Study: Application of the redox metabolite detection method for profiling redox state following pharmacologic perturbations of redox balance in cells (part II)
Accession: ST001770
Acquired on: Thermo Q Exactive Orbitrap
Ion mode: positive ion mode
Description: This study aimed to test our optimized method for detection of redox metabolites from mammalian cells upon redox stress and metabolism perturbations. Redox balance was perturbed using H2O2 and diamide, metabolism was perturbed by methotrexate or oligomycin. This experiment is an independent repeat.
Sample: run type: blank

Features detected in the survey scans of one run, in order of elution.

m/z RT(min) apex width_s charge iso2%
244.902 16.91 3.4e4 68 - -
203.955 16.91 3.4e4 53 - -
113.060 16.91 3.2e4 48 - -
207.159 16.91 3.0e4 81 - -
157.133 16.91 2.6e4 11 - -
239.931 16.91 2.2e4 15 - -
240.918 16.91 2.2e4 18 - -
107.085 16.91 1.9e4 11 - -
277.179 16.95 3.4e4 18 - -
344.227 16.95 2.8e4 39 - -
175.119 16.95 2.8e4 35 - -
121.958 16.95 2.6e4 13 - -
127.112 16.95 2.5e4 15 - -
256.263 16.95 2.5e4 24 - -
284.926 16.95 2.2e4 42 - -
159.065 16.95 2.2e4 13 - -
260.879 16.95 2.1e4 20 - -
232.169 16.95 2.1e4 24 - -
233.189 16.95 2.0e4 11 - -
102.055 16.98 3.9e4 46 - -
215.157 16.98 3.5e4 57 - -
139.075 16.98 2.6e4 26 - -
179.063 16.98 2.4e4 20 - -
89.060 16.98 2.2e4 13 - -
464.143 17.02 3.6e4 22 - -
185.153 17.02 3.1e4 72 - -
157.097 17.02 2.0e4 9 - -
199.996 17.06 2.8e4 24 - -
156.102 17.06 2.6e4 15 - -
275.090 17.06 2.4e4 22 - -
300.904 17.06 2.1e4 11 - -
84.081 17.06 1.8e4 13 - -
684.200 17.09 4.0e4 83 - -
98.984 17.09 3.6e4 210 - -
280.104 17.09 2.8e4 48 - -
239.128 17.09 2.6e4 15 - -
215.094 17.09 2.4e4 20 - -
84.044 17.09 2.4e4 13 - -
144.065 17.13 3.9e4 114 - -
257.967 17.13 3.6e4 182 - -
73.065 17.13 2.4e4 18 - -
372.065 17.17 3.5e4 18 - -
169.086 17.17 3.4e4 20 - -
79.021 17.17 3.4e4 11 - -
198.128 17.17 2.7e4 15 - -
236.164 17.17 2.4e4 15 - -
113.115 17.17 2.4e4 9 - -
274.910 17.20 3.0e4 11 - -
582.271 17.20 3.0e4 24 - -
178.130 17.20 3.0e4 72 - -
448.362 17.20 2.9e4 13 - -
223.180 17.20 2.6e4 11 - -
155.990 17.20 2.5e4 13 - -
142.122 17.24 3.8e4 77 - -
300.201 17.24 2.8e4 24 - -
211.107 17.24 2.4e4 37 - -
162.099 17.24 2.3e4 9 - -
223.096 17.24 2.3e4 9 - -
111.055 17.24 2.1e4 11 - -
145.170 17.24 2.1e4 24 - -
280.983 17.24 2.0e4 11 - -
201.159 17.24 1.9e4 13 - -
121.101 17.27 2.9e4 15 - -
304.174 17.27 2.9e4 26 - -
212.032 17.27 2.8e4 46 - -
107.070 17.27 2.5e4 13 - -
758.217 17.27 2.4e4 26 - -
146.118 17.27 2.2e4 9 - -
464.372 17.27 2.2e4 13 - -
186.185 17.27 1.7e4 13 - -
327.077 17.31 1.8e4 9 - -
227.175 17.35 3.5e4 59 - -
178.035 17.35 2.9e4 57 - -
89.060 17.35 2.9e4 26 - -
148.172 17.35 2.6e4 22 - -
275.175 17.35 2.4e4 18 - -
276.179 17.35 2.2e4 26 - -
79.021 17.35 2.2e4 15 - -
286.211 17.35 2.1e4 15 - -
159.168 17.35 2.1e4 18 - -
227.164 17.35 2.1e4 9 - -
398.872 17.35 2.0e4 15 - -
100.039 17.38 3.9e4 173 - -
155.118 17.38 3.6e4 61 - -
365.206 17.38 3.1e4 107 - -
224.164 17.38 3.0e4 59 - -
344.227 17.38 2.9e4 11 - -
144.174 17.38 2.9e4 74 - -
156.138 17.38 2.7e4 72 - -
212.164 17.38 2.6e4 33 - -
217.106 17.38 2.6e4 20 - -
184.181 17.38 2.6e4 18 - -
157.086 17.38 2.5e4 39 - -
227.200 17.38 2.2e4 13 - -
281.970 17.38 1.7e4 9 - -
238.897 17.42 3.1e4 26 - -
109.101 17.42 2.9e4 28 - -
158.117 17.42 2.3e4 13 - -
162.099 17.42 2.1e4 9 - -
576.409 17.42 2.1e4 9 - -
